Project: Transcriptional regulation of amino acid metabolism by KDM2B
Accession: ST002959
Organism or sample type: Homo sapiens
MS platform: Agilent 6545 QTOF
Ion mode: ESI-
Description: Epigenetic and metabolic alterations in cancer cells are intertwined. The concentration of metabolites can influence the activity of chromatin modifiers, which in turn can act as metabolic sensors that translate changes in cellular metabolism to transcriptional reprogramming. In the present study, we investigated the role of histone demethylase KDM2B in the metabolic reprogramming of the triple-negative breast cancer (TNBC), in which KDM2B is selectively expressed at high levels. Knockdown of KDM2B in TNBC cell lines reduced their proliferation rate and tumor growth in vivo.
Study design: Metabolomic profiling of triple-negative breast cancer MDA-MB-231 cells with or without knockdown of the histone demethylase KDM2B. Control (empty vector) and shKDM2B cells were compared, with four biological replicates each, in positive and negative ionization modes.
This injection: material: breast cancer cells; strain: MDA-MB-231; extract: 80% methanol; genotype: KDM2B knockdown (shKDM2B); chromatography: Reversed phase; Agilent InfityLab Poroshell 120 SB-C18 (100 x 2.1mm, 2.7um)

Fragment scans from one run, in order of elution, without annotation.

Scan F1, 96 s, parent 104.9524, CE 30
76.885 (rel. 7)
75.007 (rel. 23)
72.992 (rel. 100)
59.012 (rel. 20)
55.924 (rel. 7)

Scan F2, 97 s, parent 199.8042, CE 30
199.805 (rel. 100)
164.835 (rel. 50)
162.838 (rel. 52)
157.862 (rel. 3)
132.965 (rel. 4)
102.026 (rel. 2)
78.957 (rel. 57)
65.894 (rel. 3)

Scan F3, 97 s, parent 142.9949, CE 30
138.542 (rel. 67)
75.007 (rel. 100)
72.933 (rel. 65)

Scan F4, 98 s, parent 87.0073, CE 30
87.007 (rel. 100)
71.448 (rel. 42)
70.394 (rel. 22)
65.088 (rel. 23)

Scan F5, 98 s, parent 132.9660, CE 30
116.882 (rel. 24)
115.003 (rel. 100)
107.035 (rel. 94)
96.968 (rel. 33)
75.007 (rel. 72)
71.012 (rel. 33)

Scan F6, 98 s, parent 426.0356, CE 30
408.008 (rel. 13)
346.054 (rel. 3)
329.060 (rel. 6)
328.062 (rel. 100)
306.078 (rel. 7)
294.071 (rel. 13)
272.957 (rel. 11)
272.092 (rel. 4)
254.077 (rel. 3)
253.024 (rel. 6)
250.080 (rel. 8)
238.080 (rel. 4)
207.038 (rel. 5)
179.045 (rel. 3)
160.008 (rel. 3)
158.925 (rel. 49)
143.044 (rel. 7)
134.047 (rel. 44)
128.034 (rel. 5)
96.958 (rel. 8)
78.957 (rel. 51)
70.000 (rel. 6)

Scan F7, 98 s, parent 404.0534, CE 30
384.985 (rel. 4)
306.078 (rel. 31)
305.020 (rel. 3)
288.066 (rel. 5)
272.957 (rel. 7)
272.087 (rel. 18)
254.077 (rel. 18)
210.089 (rel. 9)
197.056 (rel. 2)
179.045 (rel. 8)
177.033 (rel. 4)
160.006 (rel. 10)
158.925 (rel. 27)
146.044 (rel. 3)
143.044 (rel. 22)
128.034 (rel. 17)
111.018 (rel. 14)
96.958 (rel. 100)
78.957 (rel. 18)
74.023 (rel. 3)

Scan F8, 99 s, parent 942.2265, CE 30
329.060 (rel. 7)
328.061 (rel. 100)
306.078 (rel. 11)
294.070 (rel. 3)
272.087 (rel. 3)

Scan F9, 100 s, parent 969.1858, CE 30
541.056 (rel. 10)
540.054 (rel. 100)
426.024 (rel. 25)
408.008 (rel. 24)
346.054 (rel. 16)
329.049 (rel. 2)
328.044 (rel. 47)
306.078 (rel. 18)
272.958 (rel. 29)
272.087 (rel. 7)
254.077 (rel. 6)
211.002 (rel. 5)
210.089 (rel. 3)
179.045 (rel. 3)
160.006 (rel. 3)
158.925 (rel. 8)
143.045 (rel. 7)
134.046 (rel. 4)
128.034 (rel. 5)
96.968 (rel. 5)
78.957 (rel. 10)

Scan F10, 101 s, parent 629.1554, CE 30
589.396 (rel. 9)
435.969 (rel. 8)
306.073 (rel. 12)
305.065 (rel. 12)
304.062 (rel. 100)
279.928 (rel. 7)
272.087 (rel. 14)
261.958 (rel. 7)
259.784 (rel. 7)
254.077 (rel. 10)
226.083 (rel. 11)
213.253 (rel. 9)
197.056 (rel. 19)
188.015 (rel. 8)
179.045 (rel. 14)
175.017 (rel. 28)
160.008 (rel. 9)
143.046 (rel. 13)
128.034 (rel. 43)
109.966 (rel. 7)
105.995 (rel. 10)
74.023 (rel. 14)

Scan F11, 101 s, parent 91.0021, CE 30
85.256 (rel. 96)
58.010 (rel. 100)
56.453 (rel. 94)

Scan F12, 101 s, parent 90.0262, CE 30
90.027 (rel. 100)
87.007 (rel. 27)
71.012 (rel. 37)

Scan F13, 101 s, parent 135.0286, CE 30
135.029 (rel. 100)
55.921 (rel. 70)
53.969 (rel. 65)

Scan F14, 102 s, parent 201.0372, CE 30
201.037 (rel. 4)
89.023 (rel. 100)

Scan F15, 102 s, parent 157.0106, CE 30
90.027 (rel. 2)
89.023 (rel. 100)

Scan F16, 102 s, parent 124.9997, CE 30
59.356 (rel. 100)

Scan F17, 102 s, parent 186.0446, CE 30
186.045 (rel. 100)
115.019 (rel. 35)
114.023 (rel. 14)
96.968 (rel. 8)
89.023 (rel. 1)
78.957 (rel. 1)
71.012 (rel. 3)

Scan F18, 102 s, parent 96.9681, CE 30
79.956 (rel. 2)
78.957 (rel. 100)

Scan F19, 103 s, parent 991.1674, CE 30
562.035 (rel. 15)
541.055 (rel. 6)
540.053 (rel. 62)
490.015 (rel. 23)
449.005 (rel. 8)
448.006 (rel. 100)
429.995 (rel. 26)
426.022 (rel. 13)
408.015 (rel. 17)
346.053 (rel. 14)
328.047 (rel. 33)
312.952 (rel. 26)
306.078 (rel. 40)
272.958 (rel. 19)
272.087 (rel. 12)
254.077 (rel. 13)
210.089 (rel. 7)
179.045 (rel. 6)
158.925 (rel. 6)
143.044 (rel. 14)
128.034 (rel. 11)
78.957 (rel. 12)

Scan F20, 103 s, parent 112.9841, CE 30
112.984 (rel. 7)
68.994 (rel. 100)

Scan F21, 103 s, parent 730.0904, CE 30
629.903 (rel. 5)
562.037 (rel. 26)
540.054 (rel. 16)
490.016 (rel. 36)
472.010 (rel. 5)
448.007 (rel. 100)
429.996 (rel. 44)
423.499 (rel. 5)
408.016 (rel. 6)
401.017 (rel. 5)
368.041 (rel. 12)
346.054 (rel. 20)
328.044 (rel. 8)
312.953 (rel. 48)
294.939 (rel. 8)
240.928 (rel. 8)
198.918 (rel. 5)
182.920 (rel. 5)
159.862 (rel. 4)
134.047 (rel. 5)
78.957 (rel. 12)
53.984 (rel. 4)

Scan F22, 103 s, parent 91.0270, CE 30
91.027 (rel. 100)
88.011 (rel. 5)
72.015 (rel. 7)

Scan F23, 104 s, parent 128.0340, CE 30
128.034 (rel. 72)
91.714 (rel. 23)
85.028 (rel. 100)
78.632 (rel. 25)
77.376 (rel. 21)
73.032 (rel. 23)
71.630 (rel. 38)
63.489 (rel. 25)
62.533 (rel. 25)
58.155 (rel. 25)

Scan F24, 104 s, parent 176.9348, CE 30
176.934 (rel. 50)
175.004 (rel. 3)
158.925 (rel. 38)
146.026 (rel. 8)
143.045 (rel. 2)
133.031 (rel. 5)
101.004 (rel. 17)
100.008 (rel. 2)
78.957 (rel. 100)

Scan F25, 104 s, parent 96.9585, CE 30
96.958 (rel. 46)
78.957 (rel. 100)

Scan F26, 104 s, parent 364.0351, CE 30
329.061 (rel. 6)
328.061 (rel. 100)
294.071 (rel. 18)
253.028 (rel. 7)
250.080 (rel. 8)
238.080 (rel. 7)
234.948 (rel. 3)
211.002 (rel. 6)
210.089 (rel. 2)
207.038 (rel. 7)
199.017 (rel. 4)
197.056 (rel. 2)
185.055 (rel. 3)
181.059 (rel. 4)
167.043 (rel. 3)
160.006 (rel. 5)
151.025 (rel. 3)
143.045 (rel. 7)
128.034 (rel. 4)
99.056 (rel. 2)
96.968 (rel. 5)
78.957 (rel. 7)

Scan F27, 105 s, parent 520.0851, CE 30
350.039 (rel. 4)
329.061 (rel. 5)
328.061 (rel. 63)
294.071 (rel. 6)
253.028 (rel. 4)
238.080 (rel. 3)
192.022 (rel. 3)
191.019 (rel. 100)
173.008 (rel. 5)
130.997 (rel. 3)
129.018 (rel. 4)
111.008 (rel. 66)
87.007 (rel. 8)
85.028 (rel. 5)

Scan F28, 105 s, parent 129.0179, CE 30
129.018 (rel. 41)
104.855 (rel. 17)
101.023 (rel. 36)
95.127 (rel. 16)
85.028 (rel. 100)

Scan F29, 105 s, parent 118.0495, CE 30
74.023 (rel. 78)
73.028 (rel. 100)
72.007 (rel. 58)

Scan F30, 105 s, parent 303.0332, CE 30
245.114 (rel. 5)
213.002 (rel. 6)
192.022 (rel. 2)
191.019 (rel. 100)
173.007 (rel. 10)
158.938 (rel. 3)
151.000 (rel. 3)
129.018 (rel. 4)
128.034 (rel. 4)
112.010 (rel. 3)
111.007 (rel. 71)
87.007 (rel. 26)
85.028 (rel. 6)
